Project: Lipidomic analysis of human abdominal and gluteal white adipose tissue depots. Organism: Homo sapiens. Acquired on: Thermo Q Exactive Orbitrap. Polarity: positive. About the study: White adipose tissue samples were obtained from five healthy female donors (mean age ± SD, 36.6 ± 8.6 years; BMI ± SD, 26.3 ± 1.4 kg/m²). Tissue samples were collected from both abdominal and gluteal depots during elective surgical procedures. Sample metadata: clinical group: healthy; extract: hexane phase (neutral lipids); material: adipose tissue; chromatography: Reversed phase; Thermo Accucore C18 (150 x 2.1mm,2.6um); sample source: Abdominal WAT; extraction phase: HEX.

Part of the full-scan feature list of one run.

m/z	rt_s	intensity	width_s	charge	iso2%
351.0999	859	2.6e5	134	-	-
905.8368	859	1.5e5	338	-	-
644.4963	859	8.8e4	67	-	-
373.2956	862	9.4e4	56	-	-
408.2310	865	7.9e4	24	-	-
782.5843	868	4.3e5	11	1	-
756.6142	868	3.8e5	11	-	-
765.5571	868	2.8e5	11	-	-
761.5706	868	2.6e5	19	-	-
358.2016	868	2.4e5	343	-	-
787.5396	868	2.3e5	11	-	-
425.2156	868	2.1e5	199	-	-
642.5678	868	1.7e5	27	-	-
739.6288	868	8.7e4	27	-	-
344.2438	868	7.8e4	16	-	-
289.2743	868	7.6e4	30	-	-
424.2036	868	6.7e4	13	-	-
393.2991	870	5.3e5	139	-	-
784.6460	870	2.8e5	16	-	-
789.6003	870	1.8e5	37	-	-
335.1258	873	7.1e5	139	-	-
694.5995	878	3.0e5	48	1	-
699.5549	878	2.5e5	35	1	-
720.6148	878	1.9e5	32	1	-
349.0607	878	9.3e4	43	-	-
301.1415	881	9.4e5	137	1	-
666.6045	881	5.9e5	16	1	-
671.5602	881	4.8e5	16	1	-
668.5839	881	3.4e5	46	1	-
451.2310	881	3.3e5	238	-	-
673.5383	881	1.9e5	43	-	-
439.8728	881	8.0e4	19	-	-
299.1106	884	2.4e5	199	-	-
515.8928	884	2.3e5	389	-	-
811.6431	884	1.5e5	89	-	-
782.6870	884	1.4e5	62	-	-
884.7365	884	1.4e5	64	-	-
478.8447	884	1.2e5	153	-	-
670.5626	884	1.1e5	108	-	-
454.2939	884	8.8e4	40	-	-
